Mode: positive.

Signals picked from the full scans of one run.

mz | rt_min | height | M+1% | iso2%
233.078 | 3.90 | 1.3e2 | - | -
209.148 | 3.92 | 1.0e2 | - | -
449.077 | 3.92 | 4.5e2 | - | -
1221.197 | 3.92 | 3.3e2 | 52 | -
610.108 | 3.92 | 3.0e2 | - | -
612.891 | 3.92 | 1.7e2 | - | -
665.030 | 3.92 | 1.7e2 | - | -
1274.099 | 3.92 | 1.4e2 | 93 | -
612.119 | 3.93 | 4.8e3 | 39 | -
664.021 | 3.93 | 1.8e2 | - | -
609.099 | 3.93 | 1.7e2 | - | -
643.101 | 3.93 | 1.7e2 | - | -
633.086 | 3.93 | 9.4e1 | - | -
515.104 | 3.95 | 1.3e2 | - | -
727.149 | 3.97 | 2.4e2 | - | -
595.121 | 4.00 | 3.9e2 | 29 | -
337.038 | 4.01 | 3.8e2 | - | -
652.752 | 4.03 | 1.5e2 | 75 | -
1182.109 | 4.05 | 1.3e2 | - | -
567.811 | 4.05 | 1.1e2 | - | -
566.112 | 4.06 | 4.9e3 | 34 | 7
547.103 | 4.06 | 4.8e2 | - | -
1693.281 | 4.06 | 3.4e2 | - | -
245.178 | 4.06 | 2.5e2 | - | -
1695.287 | 4.06 | 1.4e2 | - | -
1131.205 | 4.06 | 8.8e1 | - | -
957.052 | 4.07 | 1.2e2 | 40 | -
340.052 | 4.08 | 1.1e3 | - | -
1295.076 | 4.08 | 1.0e2 | - | -
1069.011 | 4.08 | 1.2e2 | 53 | -
341.064 | 4.09 | 3.0e2 | - | -
787.165 | 4.09 | 9.9e1 | 50 | -
437.963 | 4.09 | 9.6e1 | 25 | -
1407.046 | 4.09 | 9.1e1 | - | -
611.115 | 4.10 | 2.8e2 | - | -
729.982 | 4.10 | 2.2e2 | 68 | -
433.992 | 4.10 | 9.9e1 | - | -
449.069 | 4.12 | 2.8e3 | - | -
450.082 | 4.12 | 9.5e2 | 27 | -
448.072 | 4.12 | 1.4e2 | - | -
431.070 | 4.12 | 8.8e1 | - | -
1129.194 | 4.15 | 1.1e2 | - | -
587.090 | 4.15 | 9.6e1 | - | -
565.092 | 4.16 | 5.8e3 | - | -
566.114 | 4.16 | 2.9e3 | 30 | 6
547.105 | 4.16 | 2.9e2 | - | -
595.117 | 4.21 | 2.0e3 | - | -
648.026 | 4.28 | 2.0e2 | - | -
596.125 | 4.29 | 4.6e3 | 37 | 8
433.085 | 4.29 | 5.1e2 | 23 | -
1242.113 | 4.29 | 1.8e2 | 89 | -
649.030 | 4.29 | 1.6e2 | - | -
617.096 | 4.30 | 9.8e1 | - | -
480.188 | 4.34 | 1.1e3 | 29 | 6
179.067 | 4.38 | 1.7e2 | - | -
757.128 | 4.39 | 7.6e3 | 37 | 12
565.112 | 4.39 | 3.5e2 | - | -
761.134 | 4.39 | 9.0e1 | - | -
787.140 | 4.41 | 5.9e3 | 38 | 13
626.131 | 4.41 | 5.4e3 | 35 | 10
463.094 | 4.41 | 3.0e2 | - | -
627.927 | 4.41 | 1.5e2 | - | -
1411.232 | 4.41 | 1.1e2 | - | -
482.205 | 4.42 | 7.3e2 | 28 | -
678.036 | 4.42 | 1.7e2 | - | -
679.036 | 4.42 | 1.5e2 | - | -
627.414 | 4.42 | 1.5e2 | - | -
647.114 | 4.42 | 1.0e2 | - | -
1302.136 | 4.42 | 1.0e2 | 118 | 65
535.105 | 4.45 | 4.8e2 | 39 | -
480.189 | 4.46 | 9.5e2 | 27 | -
579.129 | 4.47 | 1.1e2 | 35 | -
482.203 | 4.50 | 5.1e2 | - | -
801.152 | 4.51 | 1.0e2 | 49 | -
596.121 | 4.52 | 1.3e2 | - | -
683.089 | 4.52 | 2.0e3 | 33 | 10
715.078 | 4.53 | 1.2e2 | 35 | -
279.156 | 4.54 | 1.2e2 | - | -
433.084 | 4.55 | 6.9e2 | 27 | -
757.137 | 4.57 | 1.6e2 | - | -
787.150 | 4.59 | 1.5e2 | 39 | -
347.147 | 4.61 | 1.1e2 | - | -
581.108 | 4.62 | 9.2e1 | - | -
339.053 | 4.63 | 6.1e2 | - | -
669.113 | 4.64 | 2.4e2 | 31 | 14
340.064 | 4.64 | 1.3e2 | - | -
503.153 | 4.65 | 1.2e3 | 31 | 7
311.114 | 4.65 | 3.6e2 | - | -
341.123 | 4.65 | 3.1e2 | 24 | -
323.112 | 4.65 | 2.5e2 | - | -
538.185 | 4.65 | 2.1e2 | - | -
358.121 | 4.65 | 1.1e2 | - | -
543.140 | 4.65 | 9.1e1 | - | -
757.134 | 4.66 | 4.3e2 | 39 | -
593.105 | 4.66 | 2.4e2 | - | -
520.158 | 4.66 | 1.5e2 | 32 | -
609.137 | 4.67 | 9.1e1 | - | -
787.139 | 4.68 | 2.0e2 | 43 | -
147.043 | 4.68 | 3.4e2 | 16 | -
165.054 | 4.68 | 9.9e1 | - | -
331.136 | 4.69 | 1.5e2 | - | -
463.091 | 4.71 | 5.9e2 | 28 | -
449.077 | 4.73 | 7.1e2 | 27 | -
339.057 | 4.74 | 2.9e2 | - | -
479.088 | 4.76 | 2.6e2 | 23 | -
321.044 | 4.77 | 3.4e2 | 19 | -
595.122 | 4.80 | 1.1e2 | - | -
802.161 | 4.85 | 4.7e3 | 33 | 9
147.045 | 4.85 | 1.4e2 | - | -
177.052 | 4.85 | 1.5e2 | - | -
741.141 | 4.86 | 4.4e3 | 38 | 12
493.097 | 4.86 | 1.2e3 | 25 | -
331.061 | 4.86 | 1.1e3 | 23 | 5
772.150 | 4.87 | 5.2e3 | 33 | 8
825.068 | 4.89 | 1.0e2 | - | -
793.129 | 4.89 | 9.0e1 | - | -
385.107 | 4.90 | 1.5e2 | - | -
509.091 | 4.90 | 1.3e2 | 26 | -
655.134 | 4.91 | 7.3e2 | 34 | -
347.060 | 4.98 | 1.3e2 | - | -
671.137 | 5.00 | 1.6e2 | - | -
639.139 | 5.03 | 2.1e3 | 32 | 9
609.134 | 5.06 | 2.0e2 | - | -
655.135 | 5.06 | 1.4e2 | - | -
577.111 | 5.09 | 8.5e2 | 34 | 9
509.094 | 5.09 | 1.2e2 | - | -
447.156 | 5.11 | 8.7e1 | - | -
625.128 | 5.12 | 6.1e2 | 31 | -
317.012 | 5.12 | 4.1e2 | - | -
741.140 | 5.12 | 6.3e2 | 39 | 13
569.145 | 5.13 | 1.9e2 | - | -
595.127 | 5.13 | 1.1e2 | 25 | -
801.153 | 5.15 | 2.9e2 | 38 | 23
771.147 | 5.17 | 7.8e2 | 40 | 13
799.107 | 5.18 | 1.0e2 | 41 | -
639.148 | 5.18 | 9.7e1 | - | -
209.147 | 5.22 | 1.0e2 | - | -
353.066 | 5.23 | 6.7e2 | 24 | -
859.116 | 5.25 | 1.6e3 | 44 | 14
494.091 | 5.29 | 2.4e3 | - | -
985.173 | 5.29 | 2.3e3 | 49 | 17
495.107 | 5.29 | 7.4e2 | - | -
492.096 | 5.29 | 1.4e2 | - | -
331.065 | 5.29 | 1.4e2 | - | -
1038.071 | 5.29 | 1.2e2 | 92 | 47
354.073 | 5.29 | 1.1e2 | - | -
829.109 | 5.30 | 1.7e2 | 47 | 17
463.095 | 5.32 | 6.1e2 | 31 | -
955.167 | 5.32 | 9.7e1 | - | -
463.090 | 5.33 | 6.1e2 | 31 | -
214.175 | 5.33 | 1.4e2 | - | -
845.140 | 5.34 | 1.2e2 | - | -
719.161 | 5.46 | 9.0e1 | - | -
659.145 | 5.47 | 1.7e2 | 35 | -
744.153 | 5.50 | 9.2e1 | - | -
831.163 | 5.50 | 5.4e2 | 44 | 15
493.097 | 5.51 | 1.0e3 | 28 | -
331.065 | 5.51 | 1.1e2 | - | -
745.146 | 5.53 | 1.5e2 | - | -
689.150 | 5.54 | 1.1e3 | 38 | 11
659.148 | 5.63 | 2.5e2 | - | -
719.163 | 5.65 | 1.7e2 | 38 | -
771.187 | 5.67 | 9.0e1 | - | -
801.155 | 5.67 | 7.5e2 | 39 | -
567.128 | 5.69 | 1.7e2 | 31 | -
689.149 | 5.72 | 1.1e3 | 41 | 13
771.149 | 5.74 | 1.4e2 | 44 | -
411.013 | 5.78 | 3.8e2 | 22 | -
579.090 | 5.81 | 2.3e2 | - | -
1461.053 | 5.95 | 1.7e2 | - | -
469.082 | 6.04 | 9.0e1 | 40 | -
699.138 | 6.05 | 1.9e2 | - | -
659.147 | 6.08 | 2.1e2 | 34 | 12
689.154 | 6.14 | 3.5e2 | 36 | 9
689.158 | 6.28 | 1.4e2 | - | -
430.105 | 6.31 | 1.0e2 | - | -
669.125 | 6.34 | 1.0e2 | 37 | -
419.074 | 6.47 | 1.1e2 | - | -
158.960 | 6.62 | 1.1e2 | - | -
158.962 | 6.65 | 1.2e2 | 11 | -
158.961 | 6.87 | 1.2e2 | - | -
599.265 | 6.99 | 1.2e2 | - | -
497.112 | 7.02 | 1.4e2 | 40 | -
331.057 | 7.07 | 1.3e3 | - | -
332.067 | 7.07 | 3.3e2 | - | -
714.008 | 7.07 | 1.3e2 | 41 | -
527.116 | 7.10 | 6.3e2 | 28 | -
383.131 | 7.15 | 1.7e2 | 19 | 58
266.050 | 7.15 | 9.8e1 | - | -
710.309 | 7.15 | 1.9e3 | - | -
711.314 | 7.15 | 1.4e3 | 33 | 45
351.190 | 7.15 | 1.2e3 | - | -
195.131 | 7.15 | 5.0e2 | 18 | -
276.190 | 7.15 | 4.4e2 | - | -
352.201 | 7.15 | 3.9e2 | - | -
679.382 | 7.15 | 3.5e2 | 34 | -
294.201 | 7.15 | 3.2e2 | - | -
715.315 | 7.15 | 2.6e2 | 47 | -
149.132 | 7.15 | 1.9e2 | - | -
621.386 | 7.15 | 1.7e2 | 35 | -
603.379 | 7.15 | 1.6e2 | 48 | -
257.180 | 7.15 | 1.6e2 | - | -
487.306 | 7.15 | 1.5e2 | 39 | -
311.205 | 7.15 | 1.2e2 | - | -
367.169 | 7.15 | 1.2e2 | - | -
346.241 | 7.15 | 1.1e2 | - | -
235.162 | 7.15 | 1.1e2 | - | -
1091.395 | 7.15 | 9.7e1 | - | -
681.364 | 7.16 | 3.9e2 | 38 | 12
505.316 | 7.16 | 3.1e2 | - | -
708.316 | 7.16 | 1.4e2 | 68 | -
585.371 | 7.16 | 1.1e2 | 49 | -
177.124 | 7.16 | 9.5e1 | - | -
364.115 | 7.17 | 2.3e2 | - | -
497.106 | 7.20 | 1.3e2 | - | -
527.117 | 7.30 | 3.9e2 | 33 | 7
165.126 | 7.52 | 1.5e2 | - | -
147.118 | 7.53 | 1.2e2 | - | -
713.347 | 7.58 | 8.8e1 | - | -
714.340 | 7.59 | 1.9e3 | - | -
715.345 | 7.59 | 1.4e3 | 35 | 49
295.208 | 7.59 | 1.1e3 | - | -
277.201 | 7.59 | 7.5e2 | - | -
685.393 | 7.59 | 4.0e2 | 45 | -
507.332 | 7.59 | 3.4e2 | 35 | -
683.413 | 7.59 | 3.2e2 | 45 | -
296.215 | 7.59 | 2.9e2 | - | -
719.348 | 7.59 | 2.8e2 | 43 | 25
149.131 | 7.59 | 2.7e2 | 15 | -
278.208 | 7.59 | 2.1e2 | - | -
213.142 | 7.59 | 2.1e2 | - | -
489.321 | 7.59 | 1.7e2 | - | -
196.137 | 7.59 | 1.3e2 | - | -
625.417 | 7.59 | 1.3e2 | 45 | -
266.049 | 7.59 | 1.2e2 | - | -
348.256 | 7.59 | 1.2e2 | - | -
366.132 | 7.59 | 1.2e2 | - | -
607.413 | 7.59 | 1.1e2 | - | -
369.177 | 7.59 | 1.1e2 | - | -
1097.448 | 7.59 | 1.0e2 | 86 | -
195.130 | 7.59 | 6.5e2 | - | -
354.216 | 7.59 | 2.9e2 | - | -
177.125 | 7.59 | 1.4e2 | - | -
712.343 | 7.59 | 1.2e2 | - | -
387.147 | 7.59 | 1.1e2 | 24 | 36
159.117 | 7.59 | 1.1e2 | - | -
385.144 | 7.60 | 1.6e2 | - | -
307.073 | 7.60 | 1.4e2 | - | -
158.960 | 7.64 | 1.0e2 | - | -
482.198 | 7.69 | 7.0e2 | - | -
161.128 | 7.69 | 5.3e2 | - | -
483.205 | 7.69 | 4.2e2 | 25 | 45
197.149 | 7.69 | 2.7e2 | 16 | -
453.248 | 7.69 | 1.9e2 | 29 | -
269.072 | 7.69 | 1.7e2 | - | -
180.143 | 7.69 | 1.5e2 | 10 | -
162.134 | 7.69 | 1.1e2 | - | -
179.135 | 7.69 | 6.6e2 | - | -
271.073 | 7.69 | 1.4e2 | - | -
279.080 | 7.69 | 1.3e2 | - | -
238.057 | 7.70 | 1.4e2 | 22 | -
638.190 | 7.94 | 1.5e2 | - | -
607.265 | 7.94 | 1.3e2 | 32 | -
549.266 | 7.95 | 5.6e2 | 41 | 10
567.275 | 7.95 | 2.6e2 | 40 | -
301.239 | 7.95 | 1.6e2 | 24 | -
531.258 | 7.95 | 1.2e2 | 40 | -
158.961 | 8.06 | 1.3e2 | - | -
158.963 | 8.30 | 1.1e2 | 13 | -
790.313 | 9.10 | 2.7e2 | 45 | -
267.114 | 9.10 | 2.1e2 | - | -
826.196 | 9.10 | 1.5e2 | 72 | -
387.148 | 9.11 | 2.0e3 | - | -
388.160 | 9.11 | 7.6e2 | - | -
409.138 | 9.11 | 4.8e2 | - | -
404.183 | 9.11 | 4.3e2 | 28 | -
105.074 | 9.11 | 3.5e2 | 11 | -
795.268 | 9.11 | 3.3e2 | 48 | 23
474.219 | 9.11 | 2.4e2 | 24 | -
466.191 | 9.11 | 2.2e2 | 41 | -
121.067 | 9.11 | 1.9e2 | - | -
369.150 | 9.11 | 1.1e2 | - | -
281.094 | 9.11 | 1.0e2 | - | -
432.210 | 9.12 | 4.1e2 | 27 | -
418.198 | 9.12 | 2.2e2 | - | -
466.196 | 9.12 | 2.1e2 | 45 | -
389.169 | 9.12 | 1.5e2 | - | -
425.112 | 9.12 | 9.9e1 | - | -
486.064 | 9.12 | 9.3e1 | - | -
158.961 | 9.47 | 1.0e2 | - | -
183.078 | 9.87 | 9.7e1 | - | -
460.238 | 10.07 | 1.7e2 | 32 | 7
415.187 | 10.07 | 1.4e2 | 31 | -
318.289 | 10.10 | 9.0e1 | - | -
360.290 | 10.16 | 9.5e1 | - | -
346.275 | 10.19 | 9.7e1 | - | -
381.239 | 10.27 | 2.4e2 | - | -
337.219 | 10.27 | 2.2e2 | - | -
404.319 | 10.29 | 1.1e2 | - | -
368.124 | 10.31 | 8.9e1 | 55 | -
699.298 | 10.32 | 1.4e3 | 38 | 18
353.244 | 10.32 | 1.4e3 | - | -
694.345 | 10.32 | 8.4e2 | 39 | 13
659.312 | 10.32 | 7.5e2 | 35 | 11
497.276 | 10.32 | 6.8e2 | 34 | -
730.226 | 10.32 | 3.6e2 | 59 | -
705.277 | 10.32 | 3.3e2 | 61 | -
335.240 | 10.32 | 2.9e2 | 23 | -
1375.588 | 10.32 | 2.8e2 | 88 | 35
704.272 | 10.32 | 2.4e2 | 72 | -
677.322 | 10.32 | 2.2e2 | 46 | -
515.287 | 10.32 | 1.9e2 | 32 | -
1043.930 | 10.32 | 1.6e2 | 72 | -
708.359 | 10.32 | 1.2e2 | 34 | -
1371.634 | 10.32 | 1.1e2 | 46 | -
1042.416 | 10.32 | 9.1e1 | 122 | -
354.252 | 10.32 | 4.1e2 | 20 | -
261.210 | 10.32 | 3.3e2 | - | -
367.126 | 10.32 | 2.0e2 | - | -
366.131 | 10.32 | 1.2e2 | - | -
706.770 | 10.32 | 9.8e1 | 83 | -
404.312 | 10.38 | 1.2e2 | 29 | -
390.305 | 10.38 | 1.2e2 | 30 | -
381.239 | 10.38 | 3.2e2 | 24 | -
390.298 | 10.38 | 1.6e2 | 23 | -
476.241 | 10.43 | 1.2e3 | 32 | -
335.239 | 10.44 | 1.6e2 | - | -
518.277 | 10.49 | 3.9e3 | 39 | -
520.249 | 10.49 | 7.6e2 | 25 | -
540.269 | 10.49 | 1.9e2 | - | -
492.240 | 10.49 | 1.6e2 | - | -
452.210 | 10.49 | 9.5e1 | - | -
492.236 | 10.49 | 1.5e2 | - | -
353.247 | 10.59 | 1.0e3 | 31 | 6
694.345 | 10.59 | 7.3e2 | 38 | -
730.223 | 10.59 | 3.4e2 | 51 | 21
261.210 | 10.59 | 2.4e2 | 20 | -
731.238 | 10.59 | 1.9e2 | 37 | 30
515.285 | 10.59 | 1.3e2 | - | -
699.298 | 10.60 | 1.4e3 | 37 | 16
704.270 | 10.60 | 1.4e2 | - | -
497.276 | 10.60 | 1.4e2 | 33 | -
705.777 | 10.60 | 1.3e2 | 89 | -
367.127 | 10.60 | 1.2e2 | 41 | -
335.241 | 10.60 | 3.6e2 | 23 | -
577.232 | 10.61 | 1.0e2 | 31 | -
595.243 | 10.62 | 1.8e2 | 32 | -
476.243 | 10.68 | 9.6e2 | 29 | -
518.282 | 10.72 | 2.1e3 | 33 | -
492.241 | 10.73 | 1.0e2 | 30 | -
520.233 | 10.82 | 8.7e1 | 30 | -
278.208 | 10.97 | 3.9e2 | - | -
351.126 | 10.97 | 9.8e1 | - | -
577.233 | 10.98 | 8.9e1 | - | -
701.316 | 11.09 | 1.8e2 | - | -
333.220 | 11.13 | 1.3e3 | - | -
505.221 | 11.13 | 4.8e2 | 26 | 7
334.228 | 11.13 | 3.9e2 | 21 | -
527.199 | 11.13 | 3.4e2 | 27 | -
1009.412 | 11.13 | 3.3e2 | 56 | 20
469.200 | 11.13 | 1.8e2 | - | -
1031.398 | 11.13 | 9.3e1 | 42 | 24
487.214 | 11.14 | 3.3e2 | - | -
478.250 | 11.21 | 3.0e3 | - | -
500.237 | 11.21 | 1.2e2 | - | -
337.257 | 11.22 | 3.5e2 | - | -
480.266 | 11.22 | 2.5e2 | - | -
955.491 | 11.22 | 1.8e2 | 62 | -
521.297 | 11.26 | 3.2e3 | - | -
1039.574 | 11.26 | 7.4e2 | 55 | 20
542.284 | 11.26 | 3.6e2 | - | -
452.210 | 11.26 | 2.0e2 | - | -
1061.555 | 11.26 | 1.8e2 | - | -
412.187 | 11.26 | 1.4e2 | 21 | -
548.254 | 11.26 | 1.2e2 | - | -
522.308 | 11.27 | 7.6e2 | 26 | -
547.258 | 11.27 | 1.2e2 | - | -
579.240 | 11.30 | 8.4e2 | 30 | 11
561.233 | 11.30 | 1.8e2 | - | -
632.146 | 11.30 | 1.2e2 | - | -
596.258 | 11.30 | 1.1e2 | - | -
635.152 | 11.31 | 2.0e2 | 41 | 47
633.154 | 11.31 | 1.7e2 | 44 | -
601.222 | 11.31 | 1.4e2 | - | -
596.267 | 11.31 | 1.1e2 | - | -
353.247 | 11.36 | 6.1e2 | 29 | -
537.266 | 11.36 | 5.4e2 | 27 | -
497.279 | 11.36 | 2.4e2 | - | -
261.212 | 11.36 | 1.5e2 | - | -
532.311 | 11.36 | 1.4e2 | - | -
546.320 | 11.36 | 1.3e2 | - | -
335.244 | 11.36 | 1.2e2 | - | -
560.337 | 11.36 | 1.2e2 | - | -
522.243 | 11.36 | 1.1e3 | 30 | 7
337.260 | 11.37 | 1.5e2 | 26 | -
482.291 | 11.40 | 1.5e2 | - | -
333.227 | 11.47 | 2.2e2 | 26 | -
275.190 | 11.47 | 1.1e2 | - | -
478.252 | 11.47 | 2.7e3 | 33 | -
487.212 | 11.47 | 3.6e2 | 32 | -
